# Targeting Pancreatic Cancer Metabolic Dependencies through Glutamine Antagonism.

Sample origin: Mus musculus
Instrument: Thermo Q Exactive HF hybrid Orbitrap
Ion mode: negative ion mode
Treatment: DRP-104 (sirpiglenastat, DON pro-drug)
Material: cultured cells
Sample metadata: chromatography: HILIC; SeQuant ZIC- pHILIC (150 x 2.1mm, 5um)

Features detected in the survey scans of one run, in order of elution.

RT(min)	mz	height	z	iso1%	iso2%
24.83	335.0085	1.1e6	-	-	-
24.83	401.0150	1.1e6	-	-	-
24.83	122.9913	1.0e6	-	-	-
24.83	294.9969	7.5e5	-	-	-
24.83	121.9204	6.8e5	-	-	-
24.83	188.9862	6.7e5	-	-	-
24.83	738.7534	5.9e5	-	-	-
24.83	121.8986	4.7e5	-	-	-
24.83	368.0112	4.5e5	-	-	-
24.83	348.0047	4.1e5	-	-	-
24.83	78.0176	3.9e5	-	-	-
24.83	613.2953	3.8e5	-	-	-
24.83	487.6809	3.8e5	-	-	-
24.83	420.8628	3.4e5	-	-	-
24.83	101.0030	3.2e5	-	-	-
24.83	692.7781	3.0e5	-	-	-
24.83	633.2918	2.3e5	2	83	-
24.83	686.2748	2.2e5	2	43	-
24.86	202.9517	4.4e6	-	-	-
24.86	453.8484	2.4e6	1	6	-
24.86	480.8511	2.0e6	-	-	-
24.86	824.7213	2.0e6	1	11	6
24.86	632.7900	1.8e6	1	11	-
24.86	368.8826	1.0e6	-	-	-
24.86	507.8337	6.9e5	-	-	-
24.86	295.4043	6.5e5	-	-	-
24.86	78.0409	5.2e5	-	-	-
24.86	930.6853	4.9e5	-	-	-
24.86	78.0295	4.8e5	-	-	-
24.86	367.7543	4.5e5	-	-	-
24.86	347.7682	4.5e5	-	-	-
24.86	123.9695	2.7e5	-	-	-
24.86	78.0349	2.0e5	-	-	-
24.89	162.9212	3.3e6	-	-	-
24.89	80.0105	2.5e6	-	-	-
24.89	228.8682	2.2e6	-	-	-
24.89	400.7226	1.2e6	-	-	-
24.89	334.7852	1.1e6	-	-	-
24.89	294.8117	8.4e5	-	-	-
24.89	188.8912	6.7e5	-	-	-
24.89	272.9208	4.8e5	-	-	-
24.89	652.7870	4.8e5	-	-	-
24.89	440.6926	3.6e5	-	-	-
24.89	100.9660	3.5e5	-	-	-
24.89	560.3143	3.1e5	2	62	-
24.89	242.9441	2.9e5	-	-	-
24.89	78.0522	2.7e5	-	-	-
24.92	122.9415	1.0e6	-	-	-
24.92	82.9733	2.2e5	-	-	-
24.95	96.9869	2.1e6	-	-	-
24.95	163.9623	8.2e5	-	-	-
24.95	268.8448	7.6e5	-	-	-
24.95	269.0060	4.6e5	-	-	-
24.95	78.0523	2.2e5	-	-	-
24.98	121.9447	4.3e5	-	-	-
24.98	78.0188	4.2e5	-	-	-
24.98	78.0300	3.6e5	-	-	-
24.98	487.6870	3.5e5	-	-	-
24.98	78.0417	3.4e5	-	-	-
25.02	228.9931	1.3e6	-	-	-
25.02	121.9230	4.7e5	-	-	-
25.02	121.9006	3.8e5	-	-	-
25.02	78.0417	3.6e5	-	-	-
25.02	78.0306	2.9e5	-	-	-
25.02	78.0194	2.1e5	-	-	-
25.05	78.0303	2.6e5	-	-	-
25.05	334.7817	2.5e5	-	-	-
25.07	162.9972	1.8e6	-	-	-
25.07	228.8700	8.2e5	-	-	-
25.07	122.9421	5.0e5	-	-	-
25.07	334.7870	3.3e5	-	-	-
25.07	294.8136	2.5e5	-	-	-
25.07	400.7256	2.4e5	-	-	-
25.11	188.8922	3.0e5	-	-	-
25.21	162.9219	7.9e5	-	-	-
25.38	125.8987	2.1e5	-	-	-
25.57	172.9571	7.1e5	-	-	-
25.57	154.9464	2.7e5	-	-	-
25.71	244.9053	2.7e5	-	-	-
25.73	204.9126	2.8e5	1	2	3
25.90	138.9404	3.7e5	-	-	-
25.97	220.8867	5.4e5	1	1	1
25.99	116.9583	3.4e6	1	0	7
25.99	72.9686	1.5e6	-	-	-
25.99	160.9484	8.0e5	1	1	-
26.02	95.9845	1.8e6	1	1	7
26.02	236.8607	8.9e5	1	1	15
26.02	154.9144	4.8e5	-	-	-
26.02	139.9744	3.1e5	-	-	-
26.02	198.9045	2.4e5	-	-	-
26.54	204.9127	2.3e5	-	-	-
26.64	244.9053	2.2e5	-	-	-
